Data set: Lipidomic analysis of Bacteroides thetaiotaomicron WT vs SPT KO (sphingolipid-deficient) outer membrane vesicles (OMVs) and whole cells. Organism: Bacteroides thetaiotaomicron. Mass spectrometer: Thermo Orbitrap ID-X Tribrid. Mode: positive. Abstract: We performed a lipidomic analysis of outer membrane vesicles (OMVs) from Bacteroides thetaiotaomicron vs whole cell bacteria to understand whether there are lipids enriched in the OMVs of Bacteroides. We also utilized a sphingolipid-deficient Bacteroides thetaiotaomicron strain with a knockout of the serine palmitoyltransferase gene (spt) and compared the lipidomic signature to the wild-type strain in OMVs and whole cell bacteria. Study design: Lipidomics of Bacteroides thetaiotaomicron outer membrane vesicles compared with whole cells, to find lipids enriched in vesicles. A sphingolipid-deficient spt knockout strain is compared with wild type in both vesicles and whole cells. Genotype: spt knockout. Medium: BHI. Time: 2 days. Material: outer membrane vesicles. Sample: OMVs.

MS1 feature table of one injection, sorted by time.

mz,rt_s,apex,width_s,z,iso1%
693.423,527,1.2e5,6,1,32
995.789,527,8.0e4,7,-,-
707.439,527,6.6e4,5,-,-
313.274,528,3.7e5,4,1,22
285.242,528,3.2e5,3,1,17
712.572,529,1.2e5,3,1,49
569.454,529,2.2e5,3,1,54
529.462,529,1.7e5,4,1,36
673.496,530,5.5e4,3,-,-
578.660,531,1.9e5,3,1,47
681.528,531,7.5e4,3,-,-
456.864,531,6.5e4,12,-,-
517.438,533,4.1e5,2,1,37
585.532,533,2.7e5,10,1,49
512.483,533,9.2e4,2,1,39
477.446,533,8.1e4,3,1,45
374.880,534,8.0e4,54,-,-
658.562,534,2.8e5,4,1,41
601.480,534,8.9e4,7,1,38
718.539,535,3.5e5,3,1,43
760.586,535,1.1e5,3,1,38
738.588,535,1.5e5,3,1,40
860.610,535,5.2e4,13,-,-
609.604,536,2.1e5,4,1,44
450.873,536,7.0e4,11,-,-
250.178,537,5.2e4,19,-,-
549.488,537,2.0e5,6,1,33
457.272,537,1.2e5,24,-,-
706.538,537,2.4e5,3,1,42
700.235,537,1.6e5,3,1,58
798.646,539,7.9e4,3,1,66
1143.971,539,2.6e5,4,1,77
605.454,539,6.4e4,6,1,38
1117.956,539,8.3e4,6,-,-
327.289,540,1.8e5,5,1,22
285.242,540,1.5e5,6,-,-
790.248,540,7.6e4,3,1,73
768.635,540,7.3e4,3,1,63
634.541,540,5.1e4,3,-,-
540.497,541,5.4e4,5,-,-
